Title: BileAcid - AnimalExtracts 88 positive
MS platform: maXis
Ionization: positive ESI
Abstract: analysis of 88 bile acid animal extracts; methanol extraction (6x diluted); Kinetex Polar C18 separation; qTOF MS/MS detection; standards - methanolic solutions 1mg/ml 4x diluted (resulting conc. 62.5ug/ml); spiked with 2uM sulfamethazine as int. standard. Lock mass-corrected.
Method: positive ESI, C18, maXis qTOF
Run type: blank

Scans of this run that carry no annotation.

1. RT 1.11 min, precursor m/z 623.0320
623.032 -> I=100.0
540.007 -> I=84.8
477.990 -> I=32.6
558.016 -> I=27.3
475.994 -> I=18.0
393.970 -> I=16.8
455.987 -> I=14.0
413.977 -> I=12.5
415.972 -> I=11.2
541.008 -> I=11.0

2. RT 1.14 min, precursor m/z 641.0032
602.024 -> I=100.0
540.015 -> I=20.3
622.036 -> I=20.3
603.010 -> I=16.2
466.490 -> I=10.4

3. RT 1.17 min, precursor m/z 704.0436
644.008 -> I=100.0
602.024 -> I=17.0
645.017 -> I=16.9

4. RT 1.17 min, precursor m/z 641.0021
602.024 -> I=100.0
641.008 -> I=22.9
603.029 -> I=14.1
571.333 -> I=6.8
582.016 -> I=6.7

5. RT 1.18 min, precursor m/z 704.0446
644.011 -> I=100.0
602.020 -> I=17.4
645.016 -> I=12.4
582.021 -> I=10.0
685.969 -> I=6.2
603.004 -> I=5.5
575.962 -> I=5.3
622.027 -> I=4.6

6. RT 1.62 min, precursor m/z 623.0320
623.032 -> I=100.0
540.006 -> I=90.9
477.989 -> I=39.8
558.017 -> I=26.1
475.994 -> I=18.2
393.971 -> I=17.3
455.989 -> I=16.0
415.973 -> I=11.9
541.011 -> I=11.4
413.977 -> I=10.7

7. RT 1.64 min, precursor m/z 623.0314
623.032 -> I=100.0
540.007 -> I=91.6
477.989 -> I=34.4
558.017 -> I=27.7
393.970 -> I=19.9
475.993 -> I=19.7
455.986 -> I=17.1
415.973 -> I=11.6
413.976 -> I=11.5
541.006 -> I=10.3

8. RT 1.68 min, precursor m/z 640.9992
602.021 -> I=100.0
517.990 -> I=25.0
603.022 -> I=22.8
637.977 -> I=17.8
641.004 -> I=15.2

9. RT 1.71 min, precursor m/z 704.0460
644.011 -> I=100.0
602.034 -> I=17.8
645.018 -> I=15.3
657.982 -> I=5.7
582.026 -> I=5.5
603.022 -> I=5.3
445.849 -> I=4.6
685.975 -> I=4.5

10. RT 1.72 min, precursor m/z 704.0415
644.013 -> I=100.0
602.021 -> I=16.3
645.020 -> I=8.6
517.993 -> I=4.9
582.009 -> I=4.5

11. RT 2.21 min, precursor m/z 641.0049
602.024 -> I=100.0
641.008 -> I=25.7
582.027 -> I=15.8
603.023 -> I=13.2

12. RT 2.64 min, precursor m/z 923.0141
301.072 -> I=100.0
923.010 -> I=42.7
302.076 -> I=19.2
303.071 -> I=8.1
